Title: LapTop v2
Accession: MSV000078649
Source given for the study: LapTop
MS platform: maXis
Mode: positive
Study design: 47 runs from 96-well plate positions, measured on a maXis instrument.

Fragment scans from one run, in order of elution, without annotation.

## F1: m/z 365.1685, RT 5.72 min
MAIN PEAKS: 105.0304; 147.1211; 165.0886; 229.1960; 193.0844; 128.0667; 119.0880; 218.0192; 139.0088; 211.1044; 121.1082; 222.0336; 319.1555; 99.0497; 263.1948; 287.1270; 109.0282; 256.0625

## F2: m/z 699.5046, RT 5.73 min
MAIN PEAKS: 697.4342; 511.3373; 493.3159; 126.0955; 131.0924; 365.1327; 187.1086; 355.2810; 357.1469; 357.1999; 451.2866; 510.3225; 171.1170; 696.4246; 541.2803; 197.1202; 361.2356; 227.1281

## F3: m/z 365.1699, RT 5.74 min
MAIN PEAKS: 105.0316; 243.0906; 109.1175; 208.1217; 119.0859; 236.1572; 186.1270; 363.2170; 109.0365; 205.1233; 227.0635; 111.0495; 151.0520; 161.0997; 203.9970; 240.1219; 278.8280; 125.0904

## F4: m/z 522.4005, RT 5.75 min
MAIN PEAKS: 184.0744; 104.1063; 519.3267; 124.9984; 185.0748
OTHER PEAKS: 337.1999; 166.0594; 520.3319; 251.1225; 281.1707; 171.9999; 385.2729; 432.1614; 156.1112; 190.1336; 119.0859; 127.0755; 176.2165

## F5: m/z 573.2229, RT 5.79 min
MAIN PEAKS: 233.0814; 381.0922; 291.1951; 110.1066; 571.3112; 211.1044; 451.1429; 305.2077; 275.1314; 307.1545; 292.1950; 159.1170; 307.2146; 410.1227; 233.1993; 383.1215; 319.1805; 515.3638

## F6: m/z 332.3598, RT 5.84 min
MAIN PEAKS: 240.2661; 241.2675
OTHER PEAKS: 91.0582; 104.0591; 203.1258; 150.9834; 99.0832; 92.0548; 124.9058; 105.0330; 174.0691; 303.1717; 83.9351; 139.0391; 169.9949; 319.1233; 234.7716; 315.1782

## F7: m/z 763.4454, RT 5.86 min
MAIN PEAKS: 421.2332; 321.1447; 422.2358
OTHER PEAKS: 365.1376; 146.9814; 221.0559; 423.2395; 203.0435; 366.1368; 322.1468

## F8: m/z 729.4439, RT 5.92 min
MAIN PEAKS: 469.3492; 470.3666; 157.0863; 727.4562; 109.0977; 365.1328; 727.4088; 184.0766; 131.0809; 313.2809; 227.2013; 197.1313; 239.2309; 383.1083; 227.1247; 330.2199; 387.2673; 174.1319

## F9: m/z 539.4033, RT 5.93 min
MAIN PEAKS: 537.3394; 537.2885; 109.1000; 536.3276; 365.1351; 211.0955; 165.0891; 339.1726; 247.1174; 131.0877; 362.1222; 105.0676; 311.2089; 164.1298; 119.0823; 315.1888; 125.0570; 195.1788

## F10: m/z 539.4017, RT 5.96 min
MAIN PEAKS: 537.3340; 173.0995; 161.0945; 185.1262; 109.1008; 267.1141; 510.1199; 349.2256; 104.0652; 163.1098; 270.1730; 333.1968; 135.0677; 181.0792; 351.2513; 183.0415; 213.1059; 339.1750

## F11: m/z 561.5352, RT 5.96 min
MAIN PEAKS: 307.2660; 293.2083; 163.1124; 293.2468; 125.0970; 195.1366; 145.1082; 525.4692; 559.3143; 449.3603; 105.0677; 405.3632; 419.3805; 301.2151; 431.3442; 211.1504; 419.2299; 543.4818

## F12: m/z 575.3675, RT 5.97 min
MAIN PEAKS: 575.3713; 573.3328; 391.2017; 193.1257; 331.1884; 311.2560; 209.0820; 279.1599; 573.3791; 336.2200; 196.0995; 307.2303; 365.1350; 573.4094; 443.2061; 347.6703; 201.1044; 198.1012

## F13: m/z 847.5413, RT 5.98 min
MAIN PEAKS: 591.2281; 429.1741; 659.3599; 592.2244; 347.0908; 497.3107; 125.0943; 685.4153; 660.3690; 365.1302; 107.0865; 405.1480; 347.1349; 365.1023; 807.9920; 233.0807; 430.1750; 477.2792

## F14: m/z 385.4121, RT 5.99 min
MAIN PEAKS: 324.3267; 325.3287
OTHER PEAKS: 139.0063; 109.1195; 326.2281; 187.2190; 107.0912; 135.1186; 211.0840; 311.1561; 128.0771; 237.2278; 257.1486; 267.2674; 272.8238; 370.2657; 179.0815; 324.1769

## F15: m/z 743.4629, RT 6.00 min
MAIN PEAKS: 483.3689; 484.3716; 171.1008; 125.0957; 313.2737; 227.1268
OTHER PEAKS: 485.3726; 239.2361; 314.2757; 97.1012; 739.9557; 165.0928; 741.4566; 473.2507; 445.2465; 107.0840; 228.1287; 261.0247

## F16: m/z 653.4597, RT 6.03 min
MAIN PEAKS: 184.0730; 651.9110; 651.4090; 383.2038; 465.2999; 650.4260; 466.3057; 289.1927; 384.2097; 185.0792; 171.1065
OTHER PEAKS: 107.0848; 636.4283; 135.0874; 181.0785; 215.1375; 635.4064; 309.1896

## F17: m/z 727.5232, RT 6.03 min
MAIN PEAKS: 383.2054; 365.1367; 725.4438; 641.3513; 725.5212; 155.0701; 375.1979; 125.0934; 111.0438; 723.4221; 327.1439; 724.4553; 384.2064; 681.4457; 435.2381; 243.1218; 401.2389; 287.1410

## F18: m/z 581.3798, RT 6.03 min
MAIN PEAKS: 301.1387; 579.3155; 393.2263; 302.1461; 211.0953; 249.1096; 451.2468; 161.0971; 305.2111; 437.2155; 245.1521; 227.1309; 367.3252; 371.2467; 203.8009; 177.1759; 180.0754; 403.2170

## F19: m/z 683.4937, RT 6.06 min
MAIN PEAKS: 681.4392; 681.4248; 597.3195; 680.4521; 184.0723; 271.1459; 185.1284; 383.2010; 651.9126; 299.1720; 291.1540; 651.4092; 435.2282; 343.2020; 353.2020; 243.1200; 547.3528; 168.0637

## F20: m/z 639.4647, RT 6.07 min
MAIN PEAKS: 184.0743; 365.1339; 125.0014; 637.3979
OTHER PEAKS: 553.3047; 637.3745; 391.1996; 365.1795; 607.3890; 166.0896; 185.0815; 271.1533; 637.3843; 303.1424; 199.1006; 366.1520; 107.0815; 111.0437

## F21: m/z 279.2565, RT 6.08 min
MAIN PEAKS: 149.0230; 121.0294
OTHER PEAKS: 109.0509; 148.9500; 60.0226; 122.0315; 179.0361; 263.1396; 91.0540; 138.0957; 167.1060; 277.1930; 148.9740; 232.1615; 150.0292; 95.0843; 107.0973; 169.1196

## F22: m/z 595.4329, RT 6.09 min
MAIN PEAKS: 319.2240; 517.3696; 155.0725; 593.3704; 320.2261; 509.2761; 518.3686; 563.3615; 171.0644; 127.0339; 113.0596; 221.1492; 230.1127; 238.1689; 173.1282; 233.0684; 150.9712; 510.2703

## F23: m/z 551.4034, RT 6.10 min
MAIN PEAKS: 465.2455; 466.2506; 549.3497; 171.0629; 215.0888; 199.0931; 548.3522; 267.1540; 339.2586; 425.2142; 243.1230; 141.0511; 211.0968; 331.1653; 127.0359; 335.2194; 303.1439; 155.0739

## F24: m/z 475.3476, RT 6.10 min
MAIN PEAKS: 473.3370; 155.1039; 472.3481; 173.1266; 419.2698; 473.2866; 342.2264; 459.2811; 457.2921; 175.1067; 234.1230; 95.0891; 238.2671; 265.1447; 338.3052; 304.2251; 327.1589; 211.1417

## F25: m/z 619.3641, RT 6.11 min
MAIN PEAKS: 319.2247; 617.4174; 585.3692; 617.3719; 499.3547; 320.2386; 239.0871; 133.0963; 500.3700; 153.0970; 585.8856; 616.3395; 142.9376; 539.3579; 288.1520; 184.0714; 249.1054; 333.2112

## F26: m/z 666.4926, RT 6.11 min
MAIN PEAKS: 184.0740
OTHER PEAKS: 125.0007; 663.4646; 663.3360; 664.3408; 664.4650; 185.0768; 543.3812

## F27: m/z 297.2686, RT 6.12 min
MAIN PEAKS: 183.1373; 184.1404; 169.1572; 183.1699; 170.1611; 95.0849; 164.9335
OTHER PEAKS: 131.0560; 99.0893; 129.0671; 119.0924; 105.0677; 251.2330; 148.9842; 94.0711; 131.0879; 213.0766; 125.0593

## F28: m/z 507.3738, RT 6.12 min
MAIN PEAKS: 505.3081; 171.0641; 155.0680; 421.2199; 112.0504; 243.1189; 121.1038; 109.0303; 159.1170; 259.1244; 85.9807; 127.0733; 169.1251; 111.0432; 219.0216; 249.1403; 101.0607; 307.1704

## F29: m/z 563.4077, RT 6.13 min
MAIN PEAKS: 561.3376; 561.3915; 267.1581; 267.1166; 263.1271; 211.1065; 263.2275; 547.3644; 319.2264; 119.0845; 247.1365; 418.2368; 266.1415; 123.0792; 353.2591; 307.1948; 560.3453; 350.1991

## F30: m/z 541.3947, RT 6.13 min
MAIN PEAKS: 539.3554; 538.3384; 257.1539; 319.2183; 177.1159; 498.3313
OTHER PEAKS: 509.3606; 525.3217; 361.2264; 171.1189; 283.2585; 245.1436; 400.2719; 225.1618; 439.7513; 269.1261; 535.5957; 258.1159

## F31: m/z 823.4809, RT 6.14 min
MAIN PEAKS: 821.5052; 423.1909; 820.4496; 751.3632; 249.1160; 184.0769; 183.1133; 341.1990; 751.3545; 319.2316; 655.3647; 480.3284; 528.2894; 435.2299; 437.2235; 531.3001; 105.0677; 821.9805

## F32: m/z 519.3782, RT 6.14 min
MAIN PEAKS: 227.1287; 517.3104; 481.3481; 245.1329; 311.2572; 171.1019; 319.2233; 517.3881; 502.3709; 233.1134; 124.0805; 517.4688; 307.8119; 501.3169; 122.0093; 191.0862; 149.0958; 185.0758

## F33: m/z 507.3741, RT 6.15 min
MAIN PEAKS: 505.3403; 231.0995; 381.1913; 421.2072; 421.2563; 305.7569; 377.2229; 289.1387; 160.8171; 393.2740; 131.0878; 185.0839; 155.0608; 181.1177; 245.2300; 333.1922; 401.1195; 171.0613

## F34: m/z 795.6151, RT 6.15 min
MAIN PEAKS: 793.5201; 375.2569; 793.4557; 675.4627; 524.2704; 453.3319; 125.0926; 191.1067; 501.2805; 631.4119; 197.1341; 775.4423; 724.6488; 351.2653; 143.0920; 141.0985; 161.0871; 279.1667

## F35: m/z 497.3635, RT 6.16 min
MAIN PEAKS: 495.3391; 179.1416; 494.2998; 169.1601; 319.2246; 217.1447; 495.2729; 163.1148; 351.2126; 125.0998; 193.0675; 330.1689; 446.2546; 121.1057; 166.0947; 153.0935; 143.1109; 197.0752

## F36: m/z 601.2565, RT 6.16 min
MAIN PEAKS: 233.0788; 381.0933; 479.1653; 382.0930; 234.0839; 421.1289
OTHER PEAKS: 159.1221; 599.3437; 563.8547; 227.1247; 319.2280; 261.1166; 305.2073; 480.1708; 550.1614; 231.0641; 333.1947; 348.2376

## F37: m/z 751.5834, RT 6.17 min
MAIN PEAKS: 749.4884; 454.2336; 563.3602; 748.4639; 374.3132; 748.5073; 393.3250; 193.1172; 423.2244; 167.1024; 457.2892; 710.4150; 651.3687; 743.2064; 397.2507; 453.2194; 251.1978; 525.3174

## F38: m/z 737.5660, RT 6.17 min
MAIN PEAKS: 735.4210; 267.1234; 481.2345; 735.4722; 441.2049; 249.1062; 417.2240; 239.1118; 365.1419; 141.0818; 305.1745; 577.3466; 263.1253; 365.2189; 565.3555; 203.1228; 721.4128; 307.1873

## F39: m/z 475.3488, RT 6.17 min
MAIN PEAKS: 473.3420; 473.2852; 107.0829; 177.1106; 472.8083; 391.2870; 173.0157; 178.1166; 297.1136
OTHER PEAKS: 431.2971; 133.1057; 317.1723; 473.3929; 95.0862; 132.0913; 151.0786; 298.2716; 416.2907

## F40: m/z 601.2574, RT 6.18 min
MAIN PEAKS: 381.0950; 233.0795; 479.1665; 382.0960; 480.1758; 105.0314; 422.1300; 234.0802
OTHER PEAKS: 311.1842; 319.1909; 231.0605; 171.0336; 319.2261; 191.1027; 421.1258; 262.1108; 175.0709; 598.3755

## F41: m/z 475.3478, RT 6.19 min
MAIN PEAKS: 473.3419; 289.2164; 417.3469; 472.2925; 472.8012; 473.2947; 341.1165; 339.2533
OTHER PEAKS: 179.8114; 302.1305; 85.0868; 111.1165; 157.1414; 273.1918; 135.1190; 218.1356; 200.1497; 373.1910

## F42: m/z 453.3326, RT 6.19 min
MAIN PEAKS: 451.3007; 451.3322; 177.1153; 450.2804; 271.2462; 324.2436; 409.3455; 178.1115; 205.1459; 195.0650; 410.3761; 144.0999; 337.2053; 183.1122; 325.2555; 430.1461; 93.0689; 161.1248

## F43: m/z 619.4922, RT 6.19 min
MAIN PEAKS: 319.2226; 321.2334; 617.4247; 320.2244; 617.3814; 171.1023; 585.3581; 393.2251; 147.1161; 175.0730; 421.2635; 151.0763; 97.1098; 337.1177; 127.0742; 307.1482; 149.0854; 215.1569

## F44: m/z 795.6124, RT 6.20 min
MAIN PEAKS: 792.4991; 793.4670; 793.5228; 247.1363; 792.4082; 793.5475; 184.0675; 332.2466; 497.3470; 465.3052; 777.4711; 183.0954; 608.3705; 321.8289; 672.3798; 793.0897; 288.1420; 377.1853

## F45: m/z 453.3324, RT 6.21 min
MAIN PEAKS: 450.2778; 451.3029; 147.1125; 163.1506; 265.1436; 450.7839; 451.2154; 137.0556; 247.1114; 345.1945; 412.2274; 109.1017; 196.0996; 114.0600; 193.1396; 215.1541; 144.0762; 280.1744

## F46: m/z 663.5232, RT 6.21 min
MAIN PEAKS: 184.0719; 661.4289; 661.4156; 661.3947; 365.1342; 366.1321; 98.9840; 201.1340; 365.2715; 191.1028; 109.1018; 236.0410; 249.1496; 293.1732; 223.0986; 230.1754; 142.0640; 545.3400

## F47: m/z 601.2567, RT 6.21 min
MAIN PEAKS: 233.0778; 381.0930; 479.1655; 382.0923; 319.2220; 480.1703; 431.2689; 417.2663; 184.0762
OTHER PEAKS: 163.0770; 234.0835; 599.3737; 317.2613; 322.1895; 133.0987; 541.7615; 599.4184; 231.0814

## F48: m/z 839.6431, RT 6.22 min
MAIN PEAKS: 837.5345; 184.0734; 707.5145; 109.1001; 399.2474; 275.1973; 327.2851; 438.3119; 397.2657; 217.1831; 143.0842; 95.0875; 268.1538; 327.1268; 492.3309; 195.1004; 461.2985; 229.1478

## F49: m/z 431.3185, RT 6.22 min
MAIN PEAKS: 429.3212; 311.2915; 161.1341; 428.2694; 197.0867; 138.8634; 201.1272; 110.1168; 156.0963; 119.0916; 124.0872
OTHER PEAKS: 169.0552; 219.1422; 141.1292; 160.1143; 111.0809; 145.0038; 157.1041

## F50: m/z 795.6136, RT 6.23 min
MAIN PEAKS: 793.4759; 792.4993; 277.1800; 123.9498; 143.0896; 198.9782; 343.2198; 107.0892; 473.3026; 497.2393; 518.4020; 561.4602; 776.0253; 110.9216; 502.3262; 448.3410; 599.3475

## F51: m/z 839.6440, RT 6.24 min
MAIN PEAKS: 184.0715; 837.5185; 427.1613; 295.2247; 233.1080; 309.2089; 836.5529; 541.3103; 499.2690; 353.2021; 836.4539; 128.9383; 162.1184; 835.4022; 291.2422; 381.1775; 727.3812; 501.5243

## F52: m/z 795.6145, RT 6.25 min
MAIN PEAKS: 283.0267; 793.5018; 792.4529; 594.4191; 127.0754; 173.1284; 355.2794; 161.0921; 521.2605; 792.5178; 416.2165; 626.3752; 159.1245; 191.0313; 793.8350; 735.4646; 199.1186; 219.7991

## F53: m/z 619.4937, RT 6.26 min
MAIN PEAKS: 617.4172; 121.1060; 617.4084; 177.0901; 321.2383; 617.3823; 191.1022; 617.2175; 319.2247; 335.2270; 578.3649; 138.1333; 262.1666; 123.0659; 171.1091; 308.2516; 604.4044; 437.2610

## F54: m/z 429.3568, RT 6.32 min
MAIN PEAKS: 171.1131; 324.3209; 119.0879; 253.7985; 399.2575; 132.0914; 151.0734; 242.1721; 155.0891; 188.0798; 141.0677; 95.0902; 369.2828; 101.1225; 153.0576; 365.4295; 175.1094; 240.8556

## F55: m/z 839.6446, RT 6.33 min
MAIN PEAKS: 837.5398; 837.4384; 155.0841; 355.2702; 451.2960; 682.4358; 837.4830; 323.1751; 836.5456; 359.2181; 155.1312; 615.3452; 677.4372; 505.2585; 315.3018; 402.2511; 139.0485; 249.9640

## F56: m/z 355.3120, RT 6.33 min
MAIN PEAKS: 197.1004; 144.9318; 190.0896; 212.9486; 221.1513; 212.1977; 265.1920; 151.0176; 190.0512; 243.0641; 330.1402; 292.1286; 247.0799; 125.0592; 186.1295; 217.1244; 328.1848; 182.0984

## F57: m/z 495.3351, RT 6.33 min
MAIN PEAKS: 383.1692; 493.3038; 349.2423; 493.3428; 384.1727; 271.1599; 99.0456; 433.3110; 107.0562; 93.0746; 182.0769; 135.1238; 219.1126; 358.2351; 371.2879; 158.1125; 295.2707; 157.1040

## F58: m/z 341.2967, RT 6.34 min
MAIN PEAKS: 105.0320; 163.0733; 205.7558; 335.8955; 123.0415; 107.0500; 105.0698; 159.1143; 205.1345; 233.1292; 192.9571; 199.0090; 121.1015; 255.9095; 321.1299; 315.0017; 179.0069; 169.0370

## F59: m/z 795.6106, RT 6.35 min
MAIN PEAKS: 793.4735; 792.5212; 184.0657; 131.0853; 355.2793; 341.2683; 293.2101; 473.2414; 169.0471; 559.3270; 137.1322; 485.2708; 451.3138; 439.3168; 554.3409; 137.0903; 745.5337; 319.2509

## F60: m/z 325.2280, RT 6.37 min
MAIN PEAKS: 131.0830; 300.1458; 105.0635; 126.0975; 138.9241; 256.1606; 120.0859; 132.1438; 269.1334; 195.0675; 250.1586; 95.0843; 232.2128; 317.1402; 323.1818; 218.0686; 243.0948; 87.9797

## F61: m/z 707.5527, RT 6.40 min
MAIN PEAKS: 184.0720; 325.2014; 355.2860; 209.0863; 705.4280; 165.0915; 365.1337; 519.3367; 704.4073; 365.2603; 705.2934; 403.2737; 473.2958; 513.4033; 179.1291; 642.4516; 366.2659; 521.3503

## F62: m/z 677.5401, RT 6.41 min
MAIN PEAKS: 675.4015; 409.1785; 675.3823; 675.4575; 353.1628; 125.0613; 376.2529; 621.2281; 351.2475; 227.1358; 619.4383; 173.1255; 177.1272; 149.1306; 674.3912; 299.1648; 447.2656; 410.1911

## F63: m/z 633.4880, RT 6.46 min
MAIN PEAKS: 631.4142; 105.0671; 321.2433; 543.2855; 318.1719; 317.1731; 322.2335; 513.3746; 261.1104; 304.0729; 305.1974; 195.0720; 377.2260; 333.2034; 349.2446; 305.1175; 322.1967; 279.2133

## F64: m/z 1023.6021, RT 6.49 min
MAIN PEAKS: 507.3346; 489.3098; 539.3121; 1021.5952; 383.1843; 234.1992; 401.2148; 527.4261; 186.0780; 275.1985; 543.3010; 1021.6505; 543.3452; 479.3219; 649.8120; 276.0753; 127.0529; 257.1982

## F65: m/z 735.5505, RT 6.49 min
MAIN PEAKS: 355.2700; 249.1535; 733.4654; 347.2144; 419.2319; 447.2667; 437.2066; 335.2326; 383.2456; 663.4605; 109.0987; 173.0943; 215.0868; 471.3058; 507.2785; 171.0999; 284.1156; 732.4616

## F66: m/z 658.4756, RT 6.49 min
MAIN PEAKS: 311.2548; 599.2609; 365.1395; 655.4223; 267.1548; 508.3967; 345.2111; 184.0653; 656.3998; 369.1869; 655.3147; 367.2870; 423.3187; 597.4185; 656.4884; 133.0849; 640.4350; 575.4037

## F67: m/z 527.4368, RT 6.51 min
MAIN PEAKS: 295.2261; 161.1273; 525.3474; 507.4330; 136.1073; 210.1393; 232.1918; 171.1119; 143.0847; 432.2725; 113.0596; 137.9836; 198.1123; 343.1982; 255.1605; 524.3177; 168.1358; 150.0928

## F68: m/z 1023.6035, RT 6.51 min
MAIN PEAKS: 1021.6333; 233.1109; 698.4136; 1021.5891; 439.2379; 510.3263; 1020.6812; 227.1741; 554.9669; 189.1202; 265.1012; 241.9678; 1020.5811; 117.0912; 483.2523; 941.2228; 493.2573; 163.1148

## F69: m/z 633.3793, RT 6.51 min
MAIN PEAKS: 317.1741; 633.3789; 318.1826; 631.4112; 513.3704; 630.2318; 631.2406; 262.1147; 261.1091; 509.2084; 161.0919; 517.3492; 159.1135; 630.4281; 613.4190; 631.3562; 161.1374; 631.5155

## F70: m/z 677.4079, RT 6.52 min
MAIN PEAKS: 184.0735; 675.4575; 675.3881; 557.4016; 227.1261; 355.2890; 558.3991; 493.3248; 597.4003; 153.0887; 121.1037; 491.3095; 663.3961; 271.0823; 489.3054; 377.1859; 559.4194; 197.0836

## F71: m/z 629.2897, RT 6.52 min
MAIN PEAKS: 261.1087; 409.1232; 627.3821; 211.1466; 262.1121; 317.1716; 513.3733; 145.1018; 333.1646; 507.1937; 372.1926; 165.1274; 626.4025; 381.2588; 95.0863; 149.1290; 176.0711; 592.3774

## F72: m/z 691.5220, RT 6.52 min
MAIN PEAKS: 689.4195; 689.4641; 688.4748; 125.1014; 505.3343; 143.0824; 184.0726; 211.0942; 291.0894; 337.2306; 645.4036; 688.5583; 131.1059; 341.2485; 457.3413; 507.3286; 453.2702; 655.7307

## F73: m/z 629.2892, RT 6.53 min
MAIN PEAKS: 261.1100; 409.1214; 507.2009; 317.1727; 627.3975; 508.1942; 331.2361; 262.1110; 592.3794; 592.8704; 513.3737; 514.3778; 309.1530; 117.0655; 161.1336; 439.3122; 267.1192; 157.1065

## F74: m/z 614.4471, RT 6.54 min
MAIN PEAKS: 611.3461; 597.3932; 611.3537; 327.2814; 285.1793; 611.3934; 553.4128; 311.2558; 355.2834; 555.3878; 612.4327; 133.0859; 491.2988; 177.1151; 531.5669; 367.3462; 412.2959; 428.3499
